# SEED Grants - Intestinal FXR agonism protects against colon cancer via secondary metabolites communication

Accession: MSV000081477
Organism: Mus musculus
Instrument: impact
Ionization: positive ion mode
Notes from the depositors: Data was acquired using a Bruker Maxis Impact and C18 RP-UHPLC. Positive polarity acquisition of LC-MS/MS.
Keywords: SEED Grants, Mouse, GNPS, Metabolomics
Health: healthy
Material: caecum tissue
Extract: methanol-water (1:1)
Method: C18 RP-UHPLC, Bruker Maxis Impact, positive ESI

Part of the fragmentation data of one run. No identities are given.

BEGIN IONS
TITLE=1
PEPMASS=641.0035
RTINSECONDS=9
602.0236 100
175.0341 50
235.0949 46
405.2501 43
362.0924 42
453.0237 35
582.0321 34
419.9752 33
456.0549 33
END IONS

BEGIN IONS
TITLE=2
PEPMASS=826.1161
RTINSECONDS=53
622.0290 100
188.0703 30
623.0314 14
205.0957 9
189.0750 5
540.0012 4
624.0312 2
558.0178 2
206.1024 2
END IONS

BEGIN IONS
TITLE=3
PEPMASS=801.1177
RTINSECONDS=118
644.0081 100
622.0408 13
180.0959 13
645.0103 12
588.9565 8
645.0554 8
547.1189 8
303.0411 6
181.0831 6
621.0956 6
616.2582 5
180.0589 5
533.0264 5
397.9452 5
546.8231 5
683.3559 5
171.0132 5
658.5390 5
END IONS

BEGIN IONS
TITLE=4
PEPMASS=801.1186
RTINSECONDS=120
644.0084 100
645.0225 16
180.0981 16
646.0299 14
705.9969 7
460.8724 7
412.1287 6
750.2360 6
181.0997 6
152.0588 6
509.9496 5
606.4493 5
740.2041 5
270.0769 5
569.7496 5
447.0512 5
735.8283 5
741.1478 5
END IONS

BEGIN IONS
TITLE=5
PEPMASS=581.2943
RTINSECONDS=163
501.3364 100
502.3438 45
581.2888 44
102.0909 17
301.0738 11
441.3208 10
118.0665 10
173.1256 9
136.0780 9
503.3325 8
302.1971 7
501.2904 6
129.1045 6
267.1391 5
416.2823 5
123.1163 5
237.1171 4
302.0759 4
END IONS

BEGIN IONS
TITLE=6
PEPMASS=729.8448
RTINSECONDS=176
203.1198 100
220.0910 69
231.1150 67
202.0824 55
133.0601 51
203.0651 42
316.1248 38
104.0531 32
595.2991 30
664.3173 30
246.0885 30
317.1073 30
663.8156 29
365.1954 28
709.3471 27
334.1385 24
230.0766 23
448.1526 23
END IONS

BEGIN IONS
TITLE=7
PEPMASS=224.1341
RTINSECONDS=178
110.0598 100
204.0903 82
159.0925 54
200.1326 53
147.0909 50
124.0754 46
133.0791 46
125.0896 42
199.1227 40
205.0981 39
146.0832 36
130.0670 33
206.1066 32
108.0877 30
166.0849 28
185.1073 28
178.0828 28
216.0989 27
END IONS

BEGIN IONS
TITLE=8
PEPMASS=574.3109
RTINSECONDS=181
217.1375 100
172.1146 52
218.1457 34
245.1340 31
104.0550 25
302.1528 19
417.2484 18
147.1127 17
216.0973 15
143.1190 14
329.1861 12
331.0810 11
317.1478 11
399.1724 10
349.0844 10
271.1440 9
203.1096 9
254.1496 9
END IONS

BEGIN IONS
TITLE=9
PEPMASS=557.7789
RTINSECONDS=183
191.1175 100
120.0815 89
472.2769 32
219.1154 29
110.0721 28
254.1503 21
155.0814 20
235.1177 18
425.1799 18
226.1556 16
296.1359 16
249.1242 13
407.1711 13
121.0831 13
397.1807 13
355.1953 12
348.1597 12
201.1230 11
END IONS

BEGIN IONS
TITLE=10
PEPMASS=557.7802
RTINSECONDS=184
120.0806 100
191.1197 54
155.0824 35
219.1346 34
254.1478 32
379.1743 21
472.2736 21
110.0702 15
296.1377 14
219.1083 14
235.1197 14
277.1191 13
278.1248 13
373.2054 13
201.1220 12
226.1530 12
249.1298 11
363.2093 11
END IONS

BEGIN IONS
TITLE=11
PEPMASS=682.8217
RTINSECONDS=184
622.0274 100
373.1325 32
302.0976 26
129.1018 18
240.1344 18
278.1515 18
143.0822 15
680.3283 12
398.1696 11
494.2289 10
355.1261 10
231.0567 10
399.1508 9
444.1736 8
623.0300 7
328.1236 6
303.1020 6
213.0944 5
END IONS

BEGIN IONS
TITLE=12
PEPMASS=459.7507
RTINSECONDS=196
120.0818 100
196.0969 47
233.1618 39
204.1333 31
199.1053 30
342.1311 26
261.1574 23
319.1626 20
147.1140 19
422.0640 16
430.1941 16
136.0721 16
112.1129 12
201.1246 12
284.1715 11
129.1039 10
273.1589 10
195.0771 10
END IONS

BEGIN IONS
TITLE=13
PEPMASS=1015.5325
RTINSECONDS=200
1015.5343 100
443.2470 61
573.2880 39
312.1570 33
555.2822 29
884.4313 28
444.2471 26
866.4197 21
243.1325 20
544.2949 18
537.2700 18
213.0827 14
545.2994 12
426.2294 11
371.1916 11
424.1758 9
330.1693 9
997.5203 9
END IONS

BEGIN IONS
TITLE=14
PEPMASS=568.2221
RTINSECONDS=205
197.1185 100
196.1137 15
198.1213 14
183.1012 8
182.0994 4
199.1240 2
228.1327 2
225.0961 2
120.0824 2
188.1175 2
136.0785 1
257.1277 1
189.0815 1
383.1507 1
256.1424 1
181.0910 1
311.2089 1
339.1950 1
END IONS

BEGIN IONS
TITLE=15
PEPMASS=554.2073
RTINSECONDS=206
183.1024 100
184.1056 15
182.0965 11
181.0898 3
147.1136 2
136.0781 2
186.1224 2
183.1450 2
517.3741 1
169.0957 1
120.0812 1
155.1088 1
201.0979 1
325.2119 1
345.1814 1
172.0347 1
259.1678 1
433.1939 1
END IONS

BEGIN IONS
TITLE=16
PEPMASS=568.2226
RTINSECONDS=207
197.1182 100
198.1227 12
196.1115 12
183.1004 3
END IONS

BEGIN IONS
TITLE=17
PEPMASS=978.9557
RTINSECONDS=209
243.1339 100
719.3680 74
978.9583 57
348.1898 55
215.1385 51
720.3658 26
356.1609 24
560.2408 24
632.3401 24
349.1911 22
374.1758 22
244.1365 21
946.5043 21
832.4667 20
225.1247 19
318.1116 18
561.2913 18
104.0549 16
END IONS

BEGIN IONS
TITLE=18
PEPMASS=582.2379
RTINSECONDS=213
211.1338 100
197.1179 27
210.1287 11
212.1375 9
196.1132 7
198.1207 4
228.1023 3
215.1367 2
201.1179 2
183.1108 2
213.1341 2
216.1104 2
328.1592 2
515.1452 2
211.1858 2
169.0989 2
243.1525 1
165.0824 1
END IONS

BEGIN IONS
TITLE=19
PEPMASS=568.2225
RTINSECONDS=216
197.1181 100
198.1211 15
196.1122 11
183.1008 1
END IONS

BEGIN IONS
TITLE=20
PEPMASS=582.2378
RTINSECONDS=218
211.1343 100
212.1382 16
210.1272 11
197.1181 4
196.1085 1
213.1409 1
END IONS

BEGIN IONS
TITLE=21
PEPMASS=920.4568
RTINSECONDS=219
331.1611 100
577.2868 90
343.1596 89
920.4559 85
286.1364 74
912.4418 72
911.9461 67
853.9350 66
244.0940 63
134.0810 62
216.1009 61
467.2138 57
460.2043 57
682.3565 54
461.1908 53
916.4944 52
237.1318 51
456.2538 50
END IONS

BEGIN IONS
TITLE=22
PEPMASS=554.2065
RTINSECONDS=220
183.1023 100
184.1057 14
182.0962 12
410.2349 4
411.2372 2
END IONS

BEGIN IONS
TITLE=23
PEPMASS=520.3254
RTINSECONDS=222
114.0556 100
520.3226 41
474.3230 17
120.0816 14
213.1113 12
136.0777 9
475.3239 9
183.1024 8
315.1317 7
288.1697 7
373.1746 6
379.1574 6
197.1200 5
196.1095 5
212.1261 5
272.0403 5
209.1340 5
478.2368 5
END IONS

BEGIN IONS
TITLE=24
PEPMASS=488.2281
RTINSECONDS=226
183.1023 100
184.1059 16
182.0968 12
199.0966 2
181.0880 2
159.0672 2
185.1135 1
END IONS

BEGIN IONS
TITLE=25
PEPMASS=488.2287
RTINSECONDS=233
183.1025 100
184.1064 12
182.0961 11
199.0977 4
181.0857 1
END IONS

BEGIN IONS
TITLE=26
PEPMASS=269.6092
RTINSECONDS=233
183.1020 100
199.0749 74
184.1082 67
166.0744 26
165.0700 17
200.0784 15
182.0965 14
169.0914 11
119.0740 10
168.0795 8
159.0657 8
167.0850 7
171.0838 7
184.0807 7
230.1047 7
143.0894 6
223.1149 6
245.1577 6
END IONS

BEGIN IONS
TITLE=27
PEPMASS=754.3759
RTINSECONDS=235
215.1381 100
393.1801 41
365.1797 29
362.2066 27
120.0796 23
540.2495 18
512.2478 18
216.1418 17
246.1129 16
522.2310 15
228.1019 14
366.1867 12
622.0399 12
394.1770 12
471.2234 10
375.1676 10
347.1708 9
260.1626 9
END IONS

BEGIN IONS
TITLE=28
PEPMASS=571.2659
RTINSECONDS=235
571.2657 100
264.1232 25
265.1084 24
283.1423 15
183.1005 12
356.1588 10
282.1343 7
197.1186 6
184.1052 5
284.1466 4
266.1201 4
215.1158 4
315.1323 4
554.2562 4
492.3119 4
554.3134 3
199.1481 3
369.0929 3
END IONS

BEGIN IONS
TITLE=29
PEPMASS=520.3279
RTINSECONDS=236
114.0552 100
197.1192 34
517.3635 20
520.3260 13
518.3697 13
115.0853 10
213.1135 7
337.1233 7
196.1119 7
198.1221 6
217.1008 6
472.3349 6
473.3509 6
115.0575 6
130.0688 6
144.0834 6
133.0991 5
201.0979 5
END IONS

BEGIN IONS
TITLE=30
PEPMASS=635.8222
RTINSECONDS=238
233.1292 100
233.1658 98
261.1227 84
261.1595 76
332.1614 68
566.2451 48
205.0825 46
136.0755 30
148.0603 28
445.2469 27
306.1292 24
592.3107 18
120.0799 18
362.1707 18
548.2354 17
262.1616 16
333.1642 14
234.1647 14
END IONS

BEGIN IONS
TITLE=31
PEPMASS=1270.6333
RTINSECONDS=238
566.2451 100
1270.6324 85
897.3972 74
705.3973 46
567.2527 36
332.1607 35
898.3983 29
637.2843 28
706.3990 24
592.3141 23
261.1594 18
261.1236 16
362.1668 12
233.1279 11
445.2442 11
333.1636 10
899.4029 9
638.2891 9
END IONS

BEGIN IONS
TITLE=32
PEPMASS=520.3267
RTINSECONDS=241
114.0548 100
520.3275 31
227.1279 20
197.1183 19
228.1349 12
183.1005 6
115.0591 5
187.1082 5
201.1247 5
229.1313 4
213.1127 3
517.2615 3
212.1052 3
518.2770 3
311.1080 2
184.1100 2
170.0470 2
138.0941 2
END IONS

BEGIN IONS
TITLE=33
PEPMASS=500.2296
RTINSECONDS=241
197.1181 100
196.1125 15
198.1204 12
213.1141 9
183.1037 2
484.3008 2
182.0928 2
212.1079 2
END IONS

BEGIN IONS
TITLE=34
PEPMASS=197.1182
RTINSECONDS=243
197.1189 100
155.0827 43
182.0945 35
181.0854 32
154.0763 27
195.1022 13
180.0785 12
156.0907 9
153.0682 8
129.0666 7
136.0551 7
166.0746 6
116.0654 6
168.0913 6
167.0817 6
169.0965 5
84.9617 5
99.0593 5
END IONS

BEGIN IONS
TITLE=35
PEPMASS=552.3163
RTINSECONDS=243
197.1182 100
183.1022 41
263.0592 22
198.1224 18
196.1112 10
184.1055 8
182.0967 4
264.0623 4
552.3176 4
230.1523 2
262.0547 1
265.0602 1
199.1219 1
END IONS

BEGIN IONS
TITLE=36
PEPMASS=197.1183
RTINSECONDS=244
197.1190 100
182.0948 46
155.0833 45
154.0767 23
181.0835 14
156.0863 12
166.0785 10
152.0641 9
167.0866 7
169.0979 7
195.1004 6
123.0572 5
159.0002 5
94.0401 5
129.0625 4
135.0419 4
167.0239 4
137.0483 4
END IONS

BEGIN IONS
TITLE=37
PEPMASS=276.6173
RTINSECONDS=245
183.1024 100
197.1176 36
182.0967 21
184.1064 19
198.1231 7
169.0906 6
119.0749 5
196.1099 4
272.1354 3
273.1470 3
166.0738 3
151.0874 2
181.0823 2
154.0745 2
164.0727 2
104.0611 2
185.1111 2
200.1059 2
END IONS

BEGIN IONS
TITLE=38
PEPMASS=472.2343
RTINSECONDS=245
183.1025 100
182.0958 12
184.1060 12
181.0869 2
182.1784 2
179.0925 2
120.0829 2
438.2480 1
264.1922 1
227.1327 1
167.0831 1
379.1234 1
197.1206 1
213.0408 1
141.0878 1
213.1728 1
170.0302 1
235.1898 1
END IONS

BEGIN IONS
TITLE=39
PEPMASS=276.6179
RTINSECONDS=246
183.1031 100
197.1162 23
182.0953 18
184.1056 17
198.1212 7
119.0722 6
154.0689 5
272.1430 5
133.1106 5
181.0892 4
196.1129 4
170.0878 4
199.0994 4
199.9765 4
157.0852 4
219.0508 4
189.0931 4
169.0907 4
END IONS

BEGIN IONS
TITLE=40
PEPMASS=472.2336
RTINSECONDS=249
183.1025 100
184.1058 14
182.0963 14
181.0868 1
END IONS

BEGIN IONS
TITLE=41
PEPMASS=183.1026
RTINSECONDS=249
183.1022 100
181.0863 81
166.0761 64
167.0736 29
165.0690 22
180.0800 17
168.0814 15
154.0782 12
156.0886 5
153.0692 5
164.0584 4
169.0658 4
130.0648 3
143.0758 3
129.0677 3
140.0539 3
152.0610 3
141.0658 2
END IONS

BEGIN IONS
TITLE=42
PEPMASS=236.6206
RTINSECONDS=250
183.1029 100
166.0762 28
184.1089 21
199.0745 19
182.0945 14
181.0866 7
165.0692 7
146.0625 5
167.0778 5
174.0550 3
168.0855 3
198.0694 3
128.0487 3
159.0682 2
190.0493 2
157.0856 2
163.0597 2
200.0767 2
END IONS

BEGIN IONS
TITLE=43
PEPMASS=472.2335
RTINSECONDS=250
183.1026 100
182.0965 14
184.1061 12
END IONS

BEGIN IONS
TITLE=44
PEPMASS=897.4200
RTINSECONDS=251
564.2486 100
897.4179 94
677.3324 75
320.1245 64
245.1309 52
221.0959 48
217.1366 48
433.2066 45
405.2126 38
417.1803 37
536.2507 37
649.3387 37
565.2505 30
261.1605 30
488.2502 26
808.3712 26
546.2864 25
120.0813 24
END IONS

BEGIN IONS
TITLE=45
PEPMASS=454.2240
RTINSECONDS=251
183.1027 100
184.1050 16
305.2285 8
372.2057 7
280.1515 6
182.0946 6
452.2622 6
259.1455 6
273.1826 6
168.0968 6
306.9719 6
314.1678 6
295.2287 6
310.2347 6
216.1470 6
211.1441 5
226.1198 5
309.1826 5
END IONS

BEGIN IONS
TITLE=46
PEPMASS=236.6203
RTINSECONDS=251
183.1027 100
184.1084 29
166.0758 26
167.0802 16
182.0960 14
165.0658 11
199.0748 11
181.0891 11
200.0738 8
131.0649 7
105.0377 6
187.1059 5
201.8699 5
144.0809 5
196.1143 5
107.0816 5
219.0587 5
146.0624 4
END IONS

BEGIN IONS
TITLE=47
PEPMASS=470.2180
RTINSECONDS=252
183.1027 100
184.1054 12
182.0968 11
END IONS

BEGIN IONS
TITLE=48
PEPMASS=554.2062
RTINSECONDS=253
183.1023 100
263.0596 50
184.1059 13
182.0954 12
264.0608 11
265.0594 6
262.0542 3
456.3105 3
166.0539 3
274.1412 2
197.1171 2
536.2018 2
166.0757 2
179.0932 2
272.1260 1
533.3552 1
185.1048 1
492.3503 1
END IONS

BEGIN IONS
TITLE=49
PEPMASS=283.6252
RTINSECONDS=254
197.1185 100
198.1236 14
196.1108 12
211.1323 11
212.1412 9
183.1038 6
119.0712 4
158.0958 3
174.0936 3
213.1477 3
185.1155 2
106.0702 2
195.1045 2
214.1230 2
197.0669 2
223.1209 2
83.0859 1
118.0670 1
END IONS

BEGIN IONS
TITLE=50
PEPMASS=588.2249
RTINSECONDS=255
211.1334 100
197.1184 25
212.1360 19
210.1268 18
506.2525 11
462.2599 10
183.1027 8
196.1153 6
481.2543 5
464.2271 4
463.2700 3
558.0120 3
120.0813 3
213.1422 3
570.2087 3
281.1337 3
237.1196 3
160.1196 2
END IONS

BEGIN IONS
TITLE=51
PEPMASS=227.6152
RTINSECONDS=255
183.1029 100
166.0761 30
184.1066 19
182.0966 13
199.0737 9
167.0816 8
168.0807 6
156.0830 4
165.0773 4
144.0824 3
116.0518 3
144.0425 3
102.0479 3
129.0386 3
129.0693 3
180.0797 3
81.0709 3
183.1611 3
END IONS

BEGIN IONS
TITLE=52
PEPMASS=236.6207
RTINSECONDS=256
183.1026 100
184.1067 21
166.0756 21
182.0951 15
199.0736 13
172.0389 10
181.0863 6
167.0812 6
144.0440 6
146.0599 5
165.0701 4
116.0503 4
185.1139 3
168.0805 3
200.0749 3
92.0548 2
174.0534 2
128.0500 2
END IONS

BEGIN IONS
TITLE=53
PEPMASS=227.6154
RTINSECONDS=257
183.1028 100
184.1079 16
199.0741 15
182.0932 14
181.0898 14
166.0761 14
146.0612 12
92.0571 7
172.0407 6
165.0732 5
132.0450 4
116.0579 4
180.0837 4
168.0777 4
185.1117 4
157.0850 4
168.0932 4
169.0887 3
END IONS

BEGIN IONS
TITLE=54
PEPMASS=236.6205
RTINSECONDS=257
183.1024 100
166.0764 21
184.1078 19
182.0947 18
199.0737 17
167.0804 10
181.0887 9
92.0560 8
172.0399 8
146.0612 7
116.0502 6
144.0437 6
168.0819 4
180.0809 4
174.0538 4
169.0865 3
165.0691 3
105.0329 3
END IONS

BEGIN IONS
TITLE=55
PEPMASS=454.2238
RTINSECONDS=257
183.1026 100
182.0986 12
197.1273 10
184.1044 9
185.1309 7
451.3026 7
215.1415 6
416.3179 6
338.2547 6
165.1003 5
143.1200 5
211.1375 5
398.3096 4
169.1322 4
259.0716 4
159.1157 4
303.1734 4
133.0328 4
END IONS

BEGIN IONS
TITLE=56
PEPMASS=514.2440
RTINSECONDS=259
211.1342 100
197.1177 20
212.1374 14
210.1272 10
211.0992 5
196.1091 4
198.1243 3
227.1328 3
183.1035 2
272.1262 1
182.0949 1
514.2367 1
501.2233 1
195.1033 1
213.1449 1
END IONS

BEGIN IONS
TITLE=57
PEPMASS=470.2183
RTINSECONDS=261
183.1028 100
184.1058 14
182.0969 11
166.0774 1
181.0877 1
END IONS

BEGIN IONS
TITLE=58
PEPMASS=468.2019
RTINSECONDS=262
183.1024 100
184.1059 12
182.0957 12
END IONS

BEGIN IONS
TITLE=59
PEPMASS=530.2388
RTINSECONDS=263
225.1130 100
183.1017 32
241.1436 22
226.1177 15
197.1205 10
224.1082 10
184.0862 6
184.1052 5
196.1107 5
211.1336 5
242.1462 4
240.1433 3
211.0974 3
528.2853 3
528.3289 3
264.2747 2
195.1018 2
240.0623 2
END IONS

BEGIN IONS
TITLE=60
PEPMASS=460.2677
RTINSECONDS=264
197.1183 100
211.0988 59
460.2698 52
183.1039 14
210.0919 13
196.1199 12
212.1013 9
198.1290 9
182.1025 8
169.0358 7
193.0953 6
414.2407 6
315.8148 6
107.1264 6
236.0303 6
224.1302 6
444.1956 6
369.1805 6
END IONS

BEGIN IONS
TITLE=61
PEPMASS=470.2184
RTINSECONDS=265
183.1026 100
182.0967 12
184.1055 11
END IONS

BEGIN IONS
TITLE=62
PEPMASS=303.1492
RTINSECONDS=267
197.1180 100
211.1345 60
198.1205 20
196.1126 17
212.1403 13
210.1265 12
183.1043 8
119.0730 7
286.1561 6
195.1028 5
166.1094 4
120.0782 4
158.0987 3
98.0580 3
287.1633 3
199.1245 3
282.0276 2
209.1189 2
END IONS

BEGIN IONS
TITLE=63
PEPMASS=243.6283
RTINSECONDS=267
183.1021 100
197.1179 39
182.0960 18
184.1069 14
198.1215 8
181.0876 6
163.0627 5
166.0763 4
162.0546 3
196.1119 3
155.0826 3
147.0409 2
146.0603 2
131.0707 2
165.0715 2
91.0535 2
171.1010 2
154.0745 2
END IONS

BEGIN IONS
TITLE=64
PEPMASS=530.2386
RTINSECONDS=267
225.1128 100
183.1009 37
197.1178 33
226.1161 10
224.1037 8
198.1229 6
184.0828 3
182.0949 3
184.1045 3
241.1145 3
220.1127 2
212.1371 2
199.1261 2
185.0973 2
528.3513 2
119.0884 2
210.1319 2
201.0463 2
END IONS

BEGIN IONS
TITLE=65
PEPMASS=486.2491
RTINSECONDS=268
197.1183 100
198.1214 18
196.1118 16
183.1022 2
182.0948 2
END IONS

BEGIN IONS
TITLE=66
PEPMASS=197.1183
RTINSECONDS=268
197.1185 100
182.0949 52
155.0845 52
181.0873 30
154.0769 16
183.0991 11
156.0867 7
195.1019 7
180.0810 5
168.0936 5
167.0900 5
166.0753 4
153.0715 4
194.0948 3
165.0680 3
169.0904 2
129.0666 2
152.0647 2
END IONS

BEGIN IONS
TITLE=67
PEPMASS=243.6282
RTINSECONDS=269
183.1019 100
182.0959 31
197.1177 23
184.1060 14
181.0873 6
198.1228 5
196.1116 5
159.0661 3
167.0801 3
166.0748 3
169.0897 3
170.0764 2
170.0958 2
163.0642 2
147.0686 2
146.0613 2
168.0897 1
131.0755 1
END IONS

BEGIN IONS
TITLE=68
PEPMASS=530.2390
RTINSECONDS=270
225.1129 100
183.1026 31
226.1163 16
224.1068 12
184.0863 8
182.0954 5
184.1037 5
185.0924 2
227.1185 1
END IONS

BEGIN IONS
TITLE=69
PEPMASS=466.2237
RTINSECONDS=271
197.1183 100
183.1023 32
198.1213 16
196.1107 10
466.2234 4
237.1090 2
255.1230 2
182.0974 2
184.1133 2
208.1131 2
211.1437 2
412.3244 1
209.1290 1
210.1156 1
157.0956 1
167.1070 1
199.1212 1
297.1410 1
END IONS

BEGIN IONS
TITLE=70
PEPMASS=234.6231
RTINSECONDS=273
183.1027 100
197.1175 85
181.0857 21
184.1074 19
144.0452 18
182.0935 16
198.1240 14
172.0390 10
170.0770 10
196.1105 10
200.0727 9
155.0835 9
163.0680 8
132.0461 7
169.0818 6
196.0766 6
201.0798 6
226.0858 6
END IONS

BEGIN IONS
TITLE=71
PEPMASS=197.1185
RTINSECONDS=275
197.1182 100
155.0829 72
182.0949 53
154.0756 20
181.0875 16
156.0882 14
180.0809 10
167.0835 9
195.1033 9
168.0908 9
166.0746 8
183.0980 8
152.0618 6
169.1000 5
165.0717 4
153.0721 4
129.0690 4
92.0478 2
END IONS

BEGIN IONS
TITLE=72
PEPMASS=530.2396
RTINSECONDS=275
225.1133 100
183.1023 25
241.1068 20
224.1060 14
226.1168 14
197.1183 12
199.0971 11
272.1259 7
184.0856 5
182.0962 5
240.1046 3
200.1026 3
211.1340 3
527.3502 3
198.1217 3
242.1111 3
179.0916 2
240.1291 2
END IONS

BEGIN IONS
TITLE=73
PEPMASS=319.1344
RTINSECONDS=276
211.1342 100
197.1189 74
212.1365 16
196.1109 16
198.1231 15
210.1300 12
183.1086 7
150.0719 5
258.1194 5
120.0788 5
158.0982 4
146.0612 4
166.9889 4
145.0842 4
138.0809 4
152.0931 4
207.0194 3
93.0724 3
END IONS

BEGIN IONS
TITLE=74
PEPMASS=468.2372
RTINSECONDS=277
183.1029 100
197.1171 26
139.0470 12
269.1921 11
211.1525 11
182.0960 11
121.0424 10
411.2290 10
107.0847 9
192.0812 8
145.0728 8
271.2105 8
140.0715 8
299.1191 7
384.1834 7
246.1503 7
452.2361 7
431.2407 7
END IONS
